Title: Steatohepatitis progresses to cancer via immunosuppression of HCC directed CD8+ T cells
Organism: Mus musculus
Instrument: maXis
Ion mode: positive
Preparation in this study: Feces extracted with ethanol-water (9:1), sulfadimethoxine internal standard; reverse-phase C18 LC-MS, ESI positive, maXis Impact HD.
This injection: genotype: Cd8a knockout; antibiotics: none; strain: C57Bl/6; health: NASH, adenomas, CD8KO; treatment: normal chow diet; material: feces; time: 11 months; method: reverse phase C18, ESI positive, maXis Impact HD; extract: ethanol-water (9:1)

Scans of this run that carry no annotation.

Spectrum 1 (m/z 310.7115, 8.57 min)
**dominant** 292.266 299.204 299.704
**intermediate** 97.992 105.071 110.058 133.101 135.116 231.165 240.167 249.172 257.150 264.270 293.260 296.700 300.206 308.209 309.136

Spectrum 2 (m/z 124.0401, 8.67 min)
**dominant** 124.040
**minor** 80.050

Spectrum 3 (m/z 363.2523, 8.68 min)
**dominant** 363.252
**intermediate** 123.044 152.089 152.110 163.146 199.162 220.125 261.174 294.310 305.190 347.292 348.295 361.181 361.236 361.269 361.352
**minor** 308.303 334.212

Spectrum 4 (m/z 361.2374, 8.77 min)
**dominant** 361.240
**intermediate** 119.084 123.043 318.229 321.241 359.220
**minor** 81.070 86.095 107.090 121.049 128.063 163.077 201.153 314.150 337.722 339.226 345.410 357.236

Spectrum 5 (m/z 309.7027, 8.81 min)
**dominant** 248.165 286.687 298.195 298.698 307.204
**intermediate** 145.103 187.152 217.141 230.152 239.158 242.161 257.170 292.268 295.693 296.694 299.200 300.691 307.705

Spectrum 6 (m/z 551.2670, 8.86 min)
**dominant** 551.266
**intermediate** 184.073 313.276 508.248 523.274
**minor** 133.101 393.210 423.251 435.225 436.223 450.241 451.251 452.248 480.254 495.271 524.267 536.246 548.317

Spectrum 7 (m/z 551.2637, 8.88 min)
**dominant** 551.266
**intermediate** 436.225 523.272 524.270
**minor** 125.000 184.074 281.130 313.275 408.235 421.234 423.253 435.218 437.228 451.257 495.273 508.241 536.233 548.304

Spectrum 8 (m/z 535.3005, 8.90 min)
**dominant** 184.076 535.305
**intermediate** 104.108 176.993 195.006 313.278 341.305 342.317 520.388 532.390 533.349
**minor** 95.084 117.056 340.321 443.269 461.270 473.267 517.284

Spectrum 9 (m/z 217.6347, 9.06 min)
**dominant** 167.023 197.123 206.127
**intermediate** 93.069 95.084 118.990 121.100 131.001 132.006 135.117 137.017 141.006 149.011 179.159 195.116 206.097 207.131 215.130

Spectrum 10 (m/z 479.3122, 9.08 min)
**dominant** 308.333 479.315
**intermediate** 149.135 162.021 184.074 326.346 387.295 425.346 443.351 462.329 477.274 477.322
**minor** 143.092 162.138 283.176 327.192 369.293 465.175

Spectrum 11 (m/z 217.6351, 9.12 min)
**dominant** 131.002 149.014 197.122 206.126
**intermediate** 93.072 95.088 167.024 215.127
**minor** 98.979 105.069 112.989 119.085 123.115 149.999 163.146 197.792 207.131 216.099

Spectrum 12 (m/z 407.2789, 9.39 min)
**dominant** 407.279
**intermediate** 389.310
**minor** 123.045 129.069 133.038 137.063 155.075 156.077 163.072 191.120 217.829 262.002 283.241 306.211 318.149 351.352 390.311 405.400
